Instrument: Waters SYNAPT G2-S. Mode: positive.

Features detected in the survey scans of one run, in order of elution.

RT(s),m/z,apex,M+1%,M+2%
34,144.993,5.6e3,-,-
37,170.093,3.0e4,-,-
37,110.072,8.6e3,-,-
37,130.087,6.3e3,-,-
37,156.078,6.2e3,-,-
37,109.077,4.1e3,-,-
37,100.076,3.8e3,-,-
42,114.067,2.8e5,-,-
42,160.097,1.5e5,-,-
42,141.066,3.4e4,-,-
42,118.087,3.0e4,-,-
42,180.895,4.1e3,-,-
42,164.921,4.1e3,-,-
46,144.103,1.1e6,6,-
46,124.087,7.9e3,-,-
46,391.048,7.2e3,-,-
46,127.051,6.5e3,-,-
46,314.085,5.5e3,-,-
46,110.061,4.7e3,-,-
46,233.027,2.5e3,-,-
46,102.055,2.2e3,-,-
51,229.155,2.4e5,-,-
51,153.066,3.7e4,-,-
51,129.019,3.0e4,-,-
51,141.019,2.6e4,9,-
51,144.066,1.4e4,-,-
51,177.040,1.4e4,-,-
51,137.046,1.2e4,-,-
51,150.078,1.1e4,-,-
51,136.076,1.1e4,-,-
51,111.009,1.0e4,9,-
51,182.080,9.9e3,-,-
51,130.050,8.5e3,7,-
51,136.040,6.3e3,-,-
51,333.045,6.1e3,-,-
51,204.086,4.8e3,-,-
51,126.056,4.6e3,-,-
51,166.050,4.3e3,-,-
51,124.076,4.0e3,-,-
51,112.051,3.9e3,-,-
51,376.056,3.7e3,-,-
51,245.150,3.7e3,-,-
51,231.098,3.6e3,-,-
51,127.039,3.6e3,-,-
51,169.061,3.4e3,-,-
51,154.050,3.4e3,-,-
51,245.077,3.2e3,-,-
51,299.039,3.1e3,-,-
51,152.071,3.1e3,-,-
51,199.083,3.1e3,-,-
51,331.064,3.1e3,-,-
51,230.990,3.0e3,-,-
51,159.029,2.7e3,-,-
51,170.081,2.7e3,-,-
51,112.040,2.7e3,-,-
51,128.071,2.7e3,-,-
51,123.056,2.2e3,-,-
51,114.055,2.1e3,-,-
51,274.093,1.9e3,-,-
51,125.072,1.9e3,-,-
54,406.990,4.0e4,-,-
54,196.013,2.9e4,-,-
54,142.087,1.7e4,-,-
54,113.024,1.1e4,-,-
54,422.985,1.0e4,-,-
54,346.969,8.0e3,-,-
54,284.028,7.2e3,-,-
54,504.961,7.0e3,-,-
54,488.987,6.9e3,-,-
54,217.155,6.1e3,-,-
54,330.997,5.5e3,-,-
54,142.939,5.1e3,-,-
54,312.955,4.6e3,-,-
54,328.934,4.5e3,-,-
54,185.104,3.9e3,-,-
54,297.108,3.8e3,-,-
54,196.515,3.3e3,-,-
54,270.976,3.1e3,-,-
54,384.115,2.7e3,-,-
54,223.964,2.2e3,-,-
54,193.930,2.0e3,-,-
59,215.016,6.1e4,6,2
59,367.150,2.3e4,17,-
59,153.041,6.3e3,-,-
59,407.013,5.7e3,-,-
59,236.998,5.2e3,-,-
59,377.987,4.8e3,-,-
59,405.983,4.3e3,-,-
59,421.977,3.7e3,-,-
59,148.040,3.6e3,-,-
59,247.108,2.6e3,-,-
62,262.129,1.3e4,16,-
62,202.119,1.3e4,-,-
62,139.003,6.2e3,-,-
62,319.090,5.5e3,-,-
62,199.108,4.7e3,11,-
62,201.956,3.9e3,-,-
62,173.165,2.9e3,-,-
62,231.145,2.8e3,-,-
62,181.097,2.8e3,-,-
